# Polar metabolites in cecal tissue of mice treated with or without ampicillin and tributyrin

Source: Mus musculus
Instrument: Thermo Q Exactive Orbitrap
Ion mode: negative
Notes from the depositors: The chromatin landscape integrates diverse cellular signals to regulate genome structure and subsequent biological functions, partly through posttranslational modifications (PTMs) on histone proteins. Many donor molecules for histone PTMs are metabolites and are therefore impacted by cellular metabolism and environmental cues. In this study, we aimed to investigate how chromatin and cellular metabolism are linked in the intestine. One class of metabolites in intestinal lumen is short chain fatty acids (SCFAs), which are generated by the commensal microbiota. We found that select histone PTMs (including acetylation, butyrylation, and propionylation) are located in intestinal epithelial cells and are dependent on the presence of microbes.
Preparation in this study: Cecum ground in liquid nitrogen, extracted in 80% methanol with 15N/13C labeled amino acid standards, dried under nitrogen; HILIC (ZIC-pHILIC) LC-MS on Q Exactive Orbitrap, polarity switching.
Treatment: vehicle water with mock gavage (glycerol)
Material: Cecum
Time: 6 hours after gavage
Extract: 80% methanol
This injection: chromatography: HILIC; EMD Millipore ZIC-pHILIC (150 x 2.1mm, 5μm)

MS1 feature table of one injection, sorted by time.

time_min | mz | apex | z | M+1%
18.08 | 145.014 | 3.3e4 | - | -
18.11 | 230.997 | 2.5e5 | 1 | 8
18.11 | 61.008 | 3.2e4 | - | -
18.14 | 168.981 | 1.2e5 | - | -
18.14 | 189.040 | 3.2e4 | - | -
18.15 | 731.103 | 8.2e4 | 1 | 28
18.15 | 588.075 | 4.9e4 | - | -
18.15 | 791.041 | 4.8e4 | 1 | 37
18.15 | 753.085 | 4.4e4 | 1 | 39
18.15 | 677.091 | 3.8e4 | 1 | 21
18.18 | 236.023 | 4.9e4 | - | -
18.18 | 166.975 | 4.1e4 | - | -
18.18 | 655.111 | 1.3e5 | 1 | 23
18.18 | 693.065 | 1.1e5 | 1 | 26
18.18 | 769.059 | 1.0e5 | 1 | 31
18.18 | 709.121 | 7.3e4 | 1 | 27
18.18 | 828.998 | 3.3e4 | - | -
18.21 | 109.041 | 1.8e5 | - | -
18.21 | 107.036 | 1.0e5 | - | -
18.21 | 132.057 | 4.6e4 | - | -
18.21 | 275.088 | 4.2e4 | - | -
18.21 | 145.051 | 3.5e4 | - | -
18.21 | 747.077 | 1.3e5 | 1 | 29
18.21 | 807.015 | 6.7e4 | 1 | 36
18.21 | 739.052 | 3.1e4 | - | -
18.24 | 73.026 | 7.5e4 | - | -
18.24 | 306.066 | 3.7e4 | - | -
18.24 | 61.008 | 3.6e4 | - | -
18.24 | 709.039 | 1.9e5 | 1 | 31
18.24 | 610.114 | 4.6e4 | - | -
18.24 | 728.057 | 3.6e4 | 2 | 45
18.27 | 261.073 | 3.0e4 | - | -
18.28 | 785.032 | 8.6e4 | 1 | 34
18.28 | 822.988 | 6.0e4 | 1 | 34
18.28 | 698.047 | 5.8e4 | 2 | 47
18.28 | 679.068 | 5.0e4 | 2 | 47
18.28 | 844.970 | 4.2e4 | 1 | 39
18.28 | 482.961 | 4.0e4 | - | -
18.28 | 793.002 | 3.8e4 | 1 | 32
18.28 | 747.035 | 3.4e4 | 2 | 61
18.28 | 755.027 | 3.2e4 | 1 | 52
18.28 | 758.025 | 2.7e4 | - | -
18.28 | 736.045 | 2.7e4 | 2 | 45
18.30 | 111.009 | 1.3e5 | 1 | 7
18.31 | 725.013 | 2.7e5 | 1 | 31
18.31 | 706.035 | 5.0e4 | 2 | 56
18.31 | 860.943 | 4.4e4 | 1 | 39
18.31 | 717.026 | 3.8e4 | 2 | 66
18.31 | 762.969 | 3.4e4 | 1 | 32
18.31 | 746.996 | 2.8e4 | 1 | 20
18.31 | 785.989 | 2.8e4 | - | -
18.33 | 85.030 | 2.0e5 | 1 | 5
18.34 | 554.124 | 9.5e4 | 1 | 21
18.34 | 808.973 | 5.6e4 | 1 | 27
18.37 | 170.021 | 1.4e5 | 1 | 9
18.40 | 61.008 | 3.8e4 | - | -
18.43 | 88.040 | 8.8e4 | - | -
18.50 | 98.956 | 1.2e5 | - | -
18.50 | 180.921 | 6.8e4 | - | -
18.50 | 302.839 | 5.9e4 | - | -
18.50 | 129.014 | 5.4e4 | - | -
18.50 | 135.031 | 3.0e4 | - | -
18.56 | 129.007 | 2.9e4 | - | -
18.60 | 488.745 | 5.1e4 | 1 | 8
18.60 | 572.707 | 3.4e4 | - | -
18.60 | 686.679 | 3.4e4 | - | -
18.63 | 131.083 | 4.3e4 | - | -
18.63 | 102.963 | 4.3e4 | - | -
18.64 | 518.756 | 5.3e4 | 1 | 10
18.64 | 602.718 | 5.1e4 | 1 | 10
18.64 | 460.751 | 2.8e4 | - | -
18.66 | 266.872 | 1.6e5 | - | -
18.66 | 139.975 | 1.1e5 | - | -
18.66 | 73.027 | 7.4e4 | - | -
18.66 | 130.964 | 7.0e4 | - | -
18.66 | 268.887 | 5.1e4 | - | -
18.66 | 236.861 | 4.1e4 | - | -
18.66 | 212.921 | 3.7e4 | - | -
18.66 | 200.986 | 3.2e4 | - | -
18.67 | 490.761 | 3.9e4 | 1 | 6
18.70 | 123.981 | 2.4e5 | - | -
18.70 | 238.877 | 8.3e4 | - | -
18.70 | 350.833 | 5.9e4 | - | -
18.70 | 322.838 | 4.6e4 | - | -
18.70 | 268.870 | 3.6e4 | - | -
18.73 | 116.960 | 2.9e5 | - | -
18.73 | 144.954 | 1.8e5 | - | -
18.73 | 160.949 | 7.7e4 | - | -
18.73 | 107.036 | 4.6e4 | - | -
18.73 | 182.910 | 4.0e4 | - | -
18.73 | 97.984 | 2.7e4 | - | -
18.76 | 72.970 | 1.1e5 | - | -
18.76 | 175.025 | 5.5e4 | - | -
18.76 | 145.014 | 3.2e4 | - | -
18.77 | 586.744 | 2.9e4 | - | -
18.77 | 472.771 | 2.7e4 | - | -
18.79 | 334.859 | 3.1e4 | - | -
18.83 | 61.008 | 4.0e4 | - | -
18.83 | 252.913 | 3.5e4 | - | -
18.83 | 306.864 | 3.1e4 | - | -
18.86 | 250.898 | 1.1e5 | - | -
18.86 | 222.903 | 6.2e4 | - | -
18.86 | 220.887 | 3.3e4 | - | -
18.89 | 168.952 | 4.0e4 | - | -
18.89 | 138.941 | 3.9e4 | - | -
18.89 | 196.947 | 3.6e4 | - | -
18.89 | 166.936 | 3.6e4 | - | -
18.89 | 318.885 | 3.0e4 | - | -
18.90 | 538.822 | 2.7e4 | - | -
18.93 | 234.924 | 1.7e5 | - | -
18.93 | 206.929 | 7.3e4 | - | -
18.93 | 264.934 | 3.8e4 | - | -
18.96 | 236.939 | 4.5e4 | - | -
18.96 | 204.913 | 3.6e4 | - | -
18.97 | 590.835 | 3.0e4 | - | -
18.97 | 522.848 | 2.8e4 | - | -
18.99 | 302.911 | 4.8e4 | - | -
19.00 | 506.874 | 3.8e4 | - | -
19.03 | 107.036 | 3.5e4 | - | -
19.03 | 274.916 | 2.9e4 | - | -
19.03 | 92.026 | 2.9e4 | - | -
19.03 | 272.901 | 2.7e4 | - | -
19.03 | 574.861 | 4.4e4 | 1 | 8
19.03 | 642.850 | 3.4e4 | - | -
19.06 | 101.025 | 1.6e5 | 1 | 7
19.06 | 112.946 | 5.2e4 | - | -
19.06 | 102.957 | 4.6e4 | - | -
19.06 | 144.975 | 4.4e4 | - | -
19.06 | 137.036 | 3.4e4 | - | -
19.06 | 166.957 | 3.1e4 | - | -
19.09 | 86.995 | 3.7e4 | - | -
19.09 | 206.950 | 3.0e4 | - | -
19.12 | 108.007 | 1.7e5 | - | -
19.12 | 258.942 | 1.3e5 | - | -
19.12 | 128.981 | 1.1e5 | - | -
19.12 | 150.962 | 1.0e5 | - | -
19.12 | 122.968 | 9.5e4 | - | -
19.12 | 162.960 | 4.7e4 | - | -
19.12 | 140.978 | 4.5e4 | - | -
19.16 | 106.041 | 2.8e5 | - | -
19.16 | 190.955 | 2.7e5 | - | -
19.16 | 220.965 | 1.9e5 | - | -
19.16 | 109.041 | 1.8e5 | - | -
19.16 | 316.948 | 1.5e5 | - | -
19.16 | 288.953 | 1.2e5 | - | -
19.16 | 145.052 | 6.2e4 | - | -
19.16 | 326.930 | 5.4e4 | - | -
19.16 | 324.914 | 5.2e4 | - | -
19.16 | 136.052 | 4.8e4 | - | -
19.16 | 135.031 | 4.4e4 | - | -
19.19 | 73.028 | 1.6e5 | - | -
19.19 | 286.937 | 1.6e5 | 1 | 12
19.19 | 113.025 | 8.4e4 | - | -
19.19 | 168.973 | 7.9e4 | - | -
19.19 | 256.927 | 6.8e4 | - | -
19.19 | 188.939 | 6.4e4 | - | -
19.19 | 68.996 | 4.8e4 | - | -
19.19 | 356.940 | 3.8e4 | - | -
19.19 | 384.935 | 3.5e4 | - | -
19.22 | 145.098 | 1.8e5 | 1 | 8
19.22 | 80.012 | 1.3e5 | - | -
19.22 | 85.994 | 5.3e4 | - | -
19.22 | 228.932 | 3.2e4 | - | -
19.22 | 143.035 | 2.8e4 | - | -
19.26 | 732.840 | 4.7e4 | 1 | 18
19.26 | 868.815 | 3.3e4 | 1 | 16
19.26 | 606.846 | 3.3e4 | - | -
19.29 | 73.027 | 1.4e5 | - | -
19.29 | 153.112 | 4.8e4 | - | -
19.29 | 296.919 | 2.7e4 | - | -
19.29 | 694.863 | 7.2e4 | 1 | 14
19.29 | 566.854 | 7.1e4 | - | -
19.29 | 634.841 | 4.9e4 | 1 | 38
19.29 | 800.828 | 4.1e4 | 1 | 13
19.29 | 636.857 | 3.5e4 | - | -
19.29 | 770.817 | 3.3e4 | 1 | 39
19.29 | 740.804 | 3.0e4 | 1 | 37
19.29 | 611.870 | 2.7e4 | - | -
19.32 | 354.925 | 6.2e4 | - | -
19.32 | 213.086 | 3.8e4 | - | -
19.32 | 61.008 | 3.6e4 | - | -
19.33 | 626.875 | 1.2e5 | 1 | 11
19.33 | 460.890 | 6.7e4 | - | -
19.33 | 498.866 | 5.6e4 | - | -
19.33 | 664.852 | 5.4e4 | 1 | 26
19.33 | 500.882 | 5.4e4 | - | -
19.33 | 702.829 | 4.3e4 | - | -
19.33 | 604.831 | 4.2e4 | - | -
19.33 | 666.868 | 3.8e4 | - | -
19.33 | 672.818 | 3.8e4 | 1 | 34
19.33 | 538.859 | 3.6e4 | - | -
19.33 | 838.804 | 3.2e4 | 1 | 33
19.35 | 173.104 | 5.4e4 | - | -
19.36 | 558.887 | 1.4e5 | 1 | 10
19.36 | 490.900 | 1.1e5 | - | -
19.36 | 596.864 | 7.9e4 | - | -
19.36 | 528.877 | 7.5e4 | 1 | 18
19.36 | 530.893 | 7.5e4 | - | -
19.36 | 462.905 | 7.1e4 | 1 | 7
19.36 | 598.880 | 5.9e4 | 1 | 12
19.36 | 520.911 | 5.9e4 | - | -
19.36 | 568.870 | 5.2e4 | - | -
19.36 | 762.850 | 4.7e4 | - | -
19.36 | 536.843 | 4.0e4 | - | -
19.36 | 824.725 | 4.0e4 | 1 | 14
19.36 | 492.916 | 3.5e4 | - | -
19.36 | 612.797 | 3.1e4 | - | -
19.39 | 470.871 | 3.5e4 | - | -
19.39 | 574.821 | 2.8e4 | - | -
19.42 | 107.036 | 1.5e5 | - | -
19.42 | 304.061 | 5.4e4 | - | -
19.42 | 68.014 | 4.0e4 | - | -
19.42 | 60.977 | 3.9e4 | - | -
19.42 | 145.051 | 3.7e4 | - | -
19.42 | 132.057 | 3.2e4 | - | -
19.42 | 134.036 | 2.9e4 | - | -
19.42 | 101.981 | 2.9e4 | - | -
19.42 | 452.923 | 6.2e4 | 1 | 9
19.48 | 122.025 | 7.6e4 | - | -
19.48 | 125.900 | 3.0e4 | - | -
19.52 | 61.008 | 3.2e4 | - | -
19.55 | 73.028 | 7.2e4 | - | -
19.56 | 458.890 | 2.8e4 | - | -
19.62 | 173.104 | 2.2e5 | 1 | 7
19.62 | 101.025 | 1.6e5 | - | -
19.62 | 183.113 | 1.2e5 | - | -
19.62 | 322.914 | 3.2e4 | - | -
19.65 | 129.019 | 1.0e5 | - | -
19.68 | 241.092 | 3.7e4 | - | -
19.72 | 73.027 | 7.1e4 | - | -
19.78 | 111.009 | 4.2e4 | - | -
19.82 | 61.008 | 3.4e4 | - | -
19.82 | 72.993 | 3.2e4 | - | -
19.82 | 60.978 | 2.9e4 | - | -
19.85 | 254.926 | 7.1e4 | - | -
19.85 | 97.012 | 4.6e4 | - | -
19.88 | 94.981 | 1.3e5 | 1 | 8
19.92 | 237.871 | 5.2e4 | - | -
19.92 | 239.871 | 3.4e4 | - | -
19.92 | 88.988 | 2.7e4 | - | -
19.95 | 240.871 | 8.6e4 | - | -
19.95 | 238.870 | 5.6e4 | - | -
19.95 | 234.872 | 5.0e4 | - | -
19.95 | 236.870 | 3.5e4 | - | -
19.95 | 232.944 | 3.4e4 | - | -
19.95 | 107.036 | 3.0e4 | - | -
19.95 | 162.893 | 2.8e4 | - | -
19.98 | 115.040 | 7.7e4 | - | -
19.98 | 122.025 | 7.3e4 | - | -
19.98 | 242.873 | 4.0e4 | - | -
20.11 | 73.028 | 7.7e4 | - | -
20.15 | 126.031 | 1.3e5 | - | -
20.25 | 73.028 | 7.2e4 | - | -
20.28 | 164.959 | 1.3e5 | - | -
20.31 | 121.029 | 8.5e4 | - | -
20.35 | 88.040 | 7.4e4 | - | -
20.35 | 61.008 | 3.5e4 | - | -
20.41 | 73.028 | 6.4e4 | - | -
20.45 | 196.903 | 2.8e4 | - | -
20.48 | 130.984 | 8.3e4 | - | -
20.48 | 118.927 | 6.5e4 | - | -
20.51 | 103.999 | 1.1e5 | - | -
20.51 | 114.934 | 1.1e5 | - | -
20.51 | 234.924 | 5.3e4 | - | -
20.51 | 192.911 | 3.9e4 | - | -
20.51 | 61.009 | 3.3e4 | - | -
20.55 | 117.929 | 2.2e5 | - | -
20.55 | 126.031 | 1.2e5 | - | -
20.55 | 73.028 | 7.9e4 | - | -
20.55 | 134.895 | 6.7e4 | - | -
20.58 | 195.906 | 1.0e5 | - | -
20.61 | 111.009 | 4.2e4 | - | -
20.61 | 99.926 | 2.7e4 | - | -
20.65 | 143.916 | 1.1e5 | - | -
20.68 | 73.028 | 7.0e4 | - | -
20.68 | 61.008 | 3.2e4 | - | -
20.71 | 164.957 | 1.6e5 | - | -
20.71 | 126.031 | 1.2e5 | - | -
20.75 | 270.900 | 4.0e4 | - | -
20.78 | 60.977 | 3.3e4 | - | -
20.85 | 73.028 | 8.3e4 | - | -
20.98 | 73.028 | 6.1e4 | - | -
21.01 | 101.025 | 1.5e5 | - | -
21.01 | 60.977 | 3.7e4 | - | -
21.04 | 103.040 | 1.2e5 | 1 | 6
21.04 | 112.023 | 6.4e4 | - | -
21.14 | 73.028 | 7.6e4 | - | -
21.18 | 126.031 | 1.3e5 | - | -
21.18 | 61.008 | 3.3e4 | - | -
21.21 | 112.052 | 8.9e4 | - | -
21.21 | 99.009 | 3.9e4 | - | -
21.28 | 135.031 | 3.2e4 | - | -
21.31 | 111.009 | 3.0e4 | - | -
21.34 | 121.030 | 8.8e4 | - | -
21.41 | 61.009 | 3.0e4 | - | -
21.44 | 165.019 | 1.5e5 | - | -
21.48 | 112.052 | 8.8e4 | - | -
21.51 | 61.008 | 3.2e4 | - | -
21.54 | 73.028 | 8.1e4 | - | -
21.58 | 106.041 | 1.3e5 | - | -
21.58 | 107.036 | 4.3e4 | - | -
21.58 | 60.977 | 3.4e4 | - | -
21.58 | 111.009 | 3.2e4 | - | -
21.78 | 60.978 | 3.3e4 | - | -
21.84 | 100.004 | 5.9e4 | - | -
21.84 | 61.008 | 3.1e4 | - | -
21.88 | 111.009 | 2.8e4 | - | -
21.94 | 146.966 | 3.6e4 | - | -
21.94 | 60.978 | 3.3e4 | - | -
21.94 | 195.997 | 2.8e4 | - | -
21.98 | 122.025 | 7.7e4 | - | -
21.98 | 73.028 | 7.5e4 | - | -
22.01 | 101.025 | 1.5e5 | - | -
22.01 | 103.999 | 9.9e4 | - | -
22.01 | 121.030 | 8.1e4 | - | -
22.04 | 73.029 | 6.4e4 | - | -
22.04 | 107.036 | 4.0e4 | - | -
22.04 | 61.009 | 3.1e4 | - | -
22.11 | 126.031 | 1.2e5 | - | -
22.11 | 119.035 | 3.1e4 | - | -
22.24 | 115.040 | 7.8e4 | - | -
22.27 | 106.041 | 2.1e5 | - | -
22.27 | 83.025 | 1.5e5 | - | -
22.27 | 107.036 | 6.4e4 | - | -
22.31 | 114.934 | 5.4e4 | - | -
22.34 | 116.035 | 7.7e4 | - | -
22.34 | 60.977 | 3.2e4 | - | -
22.41 | 61.008 | 3.3e4 | - | -
22.44 | 143.916 | 8.2e4 | - | -
22.47 | 126.031 | 1.2e5 | - | -
22.47 | 118.966 | 3.3e4 | - | -
22.51 | 78.959 | 1.0e5 | - | -
22.51 | 73.029 | 5.4e4 | - | -
22.61 | 238.892 | 4.9e4 | - | -
22.61 | 61.008 | 2.9e4 | - | -
22.64 | 73.029 | 7.1e4 | - | -
22.74 | 61.008 | 3.0e4 | - | -
22.81 | 94.981 | 1.0e5 | - | -
22.87 | 61.008 | 3.2e4 | - | -
22.91 | 106.041 | 2.2e5 | - | -
22.91 | 130.984 | 1.0e5 | - | -
22.91 | 107.036 | 7.5e4 | - | -
22.91 | 73.029 | 6.5e4 | - | -
22.91 | 121.052 | 3.0e4 | - | -
23.01 | 106.041 | 1.7e5 | - | -
23.04 | 103.999 | 8.4e4 | - | -
23.07 | 121.030 | 9.7e4 | - | -
23.11 | 130.984 | 9.8e4 | - | -
23.14 | 73.029 | 7.0e4 | - | -
23.14 | 61.008 | 3.1e4 | - | -
23.17 | 78.959 | 1.1e5 | - | -
23.27 | 126.031 | 1.2e5 | - | -
23.27 | 123.902 | 4.9e4 | - | -
23.34 | 73.029 | 6.6e4 | - | -
23.37 | 61.008 | 2.9e4 | - | -
23.41 | 130.984 | 1.1e5 | - | -
23.47 | 112.052 | 9.4e4 | - | -
23.47 | 107.036 | 4.2e4 | - | -
23.57 | 126.031 | 1.3e5 | - | -
23.67 | 60.977 | 2.9e4 | - | -
23.67 | 111.009 | 2.8e4 | - | -
23.77 | 103.999 | 6.9e4 | - | -
23.77 | 61.008 | 3.0e4 | - | -
23.81 | 127.015 | 6.1e4 | - | -
23.84 | 121.030 | 8.7e4 | - | -
23.87 | 129.976 | 2.8e4 | - | -
23.91 | 73.029 | 7.3e4 | - | -
23.91 | 107.036 | 3.6e4 | - | -
23.94 | 61.009 | 2.7e4 | - | -
24.04 | 61.008 | 2.7e4 | - | -
24.14 | 130.984 | 9.7e4 | - | -
24.17 | 101.024 | 1.5e5 | - | -
24.21 | 114.988 | 3.6e4 | - | -
24.24 | 160.976 | 9.1e4 | - | -
24.27 | 115.040 | 8.4e4 | 1 | 6
24.27 | 116.035 | 7.5e4 | - | -
24.34 | 61.008 | 2.9e4 | - | -
24.37 | 294.953 | 3.5e4 | - | -
24.41 | 107.036 | 4.5e4 | - | -
24.51 | 98.025 | 9.7e4 | - | -
24.57 | 73.029 | 8.5e4 | - | -
24.57 | 127.015 | 6.8e4 | - | -
24.61 | 118.966 | 3.6e4 | - | -
24.64 | 60.977 | 3.0e4 | - | -
24.71 | 126.031 | 1.3e5 | - | -
24.77 | 142.051 | 4.6e4 | - | -
24.77 | 61.008 | 2.8e4 | - | -
24.81 | 100.004 | 5.7e4 | - | -
24.81 | 102.989 | 2.7e4 | - | -
24.91 | 122.988 | 1.1e5 | - | -
24.94 | 124.007 | 3.2e4 | - | -
25.07 | 130.984 | 1.1e5 | - | -
25.07 | 135.031 | 3.7e4 | - | -
25.11 | 60.977 | 2.7e4 | - | -
25.14 | 146.961 | 7.1e4 | - | -
25.17 | 90.028 | 1.2e5 | - | -
25.31 | 121.029 | 8.0e4 | - | -
25.31 | 60.977 | 2.8e4 | - | -
25.34 | 73.029 | 8.1e4 | - | -
25.37 | 174.956 | 2.1e5 | - | -
